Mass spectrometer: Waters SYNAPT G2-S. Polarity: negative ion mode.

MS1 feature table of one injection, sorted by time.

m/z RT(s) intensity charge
199.942 22 9.3e1 -
245.078 51 7.6e2 -
321.082 51 7.5e2 -
289.067 51 6.8e2 -
202.072 54 7.7e2 -
253.918 59 1.2e3 -
251.903 59 1.0e3 -
151.887 59 9.1e2 -
168.890 59 8.2e2 -
152.895 59 6.7e2 -
209.929 59 6.4e2 -
196.885 59 3.7e2 -
199.941 63 1.2e3 -
228.941 63 1.1e3 -
280.989 63 1.0e3 -
292.959 63 9.9e2 -
289.935 63 9.0e2 -
353.994 63 7.3e2 -
180.912 63 5.3e2 -
473.912 63 4.6e2 -
337.997 63 2.9e2 -
442.005 66 1.2e3 -
159.066 71 1.1e3 -
338.087 71 5.9e2 -
110.024 71 4.4e2 -
218.049 71 4.4e2 -
463.104 71 4.3e2 -
296.930 74 9.1e2 -
206.988 74 5.6e2 -
244.969 74 5.0e2 -
260.883 74 4.5e2 -
151.001 74 4.0e2 -
312.962 74 2.7e2 -
245.114 79 1.1e3 -
291.018 79 7.9e2 -
123.009 79 7.3e2 -
154.062 79 7.2e2 -
130.966 79 6.2e2 -
325.013 79 4.0e2 -
218.014 79 2.8e2 -
